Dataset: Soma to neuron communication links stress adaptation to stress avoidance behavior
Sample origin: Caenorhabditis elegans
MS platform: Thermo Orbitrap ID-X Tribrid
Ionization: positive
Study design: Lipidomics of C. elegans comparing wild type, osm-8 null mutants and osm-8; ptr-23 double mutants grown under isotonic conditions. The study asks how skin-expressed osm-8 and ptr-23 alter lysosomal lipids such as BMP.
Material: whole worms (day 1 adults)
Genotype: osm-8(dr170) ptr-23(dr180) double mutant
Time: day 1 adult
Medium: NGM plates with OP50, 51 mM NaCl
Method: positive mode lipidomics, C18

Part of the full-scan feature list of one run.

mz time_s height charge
787.531 267 1.9e5 -
687.777 267 1.8e5 -
468.405 267 1.7e5 -
468.441 267 1.5e5 -
822.528 268 5.6e5 1
860.543 270 1.5e6 -
766.502 270 8.2e5 1
884.564 270 6.4e5 1
646.407 270 4.6e5 -
488.311 270 2.6e5 -
510.436 270 2.0e5 -
882.525 270 1.6e5 -
834.549 270 1.5e5 -
371.306 271 2.7e5 1
856.569 273 7.1e5 1
740.486 273 6.5e5 1
784.512 273 5.3e5 1
326.305 273 1.9e5 -
861.547 274 8.7e5 -
547.114 274 5.1e5 -
496.340 274 4.7e5 -
340.357 274 4.2e5 -
382.368 276 1.6e6 -
818.554 276 1.4e6 1
842.532 276 1.3e6 1
399.310 276 1.1e6 1
728.814 276 7.6e5 3
1092.718 276 7.2e5 2
810.528 276 5.9e5 1
676.933 276 5.4e5 2
546.863 276 4.6e5 2
504.576 276 4.5e5 2
1352.860 276 3.3e5 1
792.518 276 2.7e5 1
421.292 276 2.6e5 -
678.434 276 1.7e5 -
672.433 278 1.3e6 3
504.827 278 4.2e5 2
742.502 278 3.4e5 1
564.402 278 2.5e5 -
768.517 278 2.5e5 -
1221.755 278 2.1e5 2
403.862 278 1.9e5 -
404.063 278 1.9e5 -
474.313 279 1.3e6 1
519.371 279 7.4e5 1
774.528 279 5.5e5 1
532.366 279 4.0e5 -
561.418 279 3.7e5 -
385.237 279 2.2e5 -
496.295 279 1.7e5 -
812.544 281 1.1e6 1
491.340 281 3.0e5 -
628.194 281 2.2e5 1
802.559 282 8.4e5 1
902.394 282 8.3e5 1
885.367 282 2.9e5 -
760.512 282 2.6e5 1
930.425 282 2.1e5 -
456.405 284 2.8e5 -
395.388 284 2.5e5 -
754.501 284 1.9e5 -
786.528 285 4.0e5 -
300.181 285 2.2e5 -
818.533 287 1.5e6 1
457.287 287 3.5e5 -
846.876 287 2.7e5 3
462.540 287 2.6e5 -
635.410 287 2.4e5 -
814.839 287 2.1e5 3
1270.314 287 1.9e5 -
677.696 287 1.6e5 -
1019.637 287 1.6e5 -
800.544 288 1.3e6 -
616.050 288 9.8e5 3
780.517 288 9.6e5 1
462.289 288 3.2e5 -
798.528 290 1.8e6 1
816.575 290 9.8e5 1
676.933 290 6.7e5 2
840.516 290 5.8e5 1
1352.860 290 4.6e5 1
1137.182 290 4.5e5 2
758.457 290 2.5e5 3
1416.899 290 2.2e5 1
367.173 290 1.9e5 -
806.554 290 1.8e5 -
890.546 290 1.5e5 -
708.953 291 5.8e5 2
820.511 291 3.8e5 -
762.528 291 3.6e5 1
385.183 291 3.2e5 -
295.115 291 2.8e5 -
781.835 291 2.7e5 -
404.228 291 2.2e5 -
848.565 291 2.0e5 -
390.212 291 2.0e5 -
381.188 291 1.9e5 -
323.146 291 1.8e5 -
844.570 291 1.8e5 1
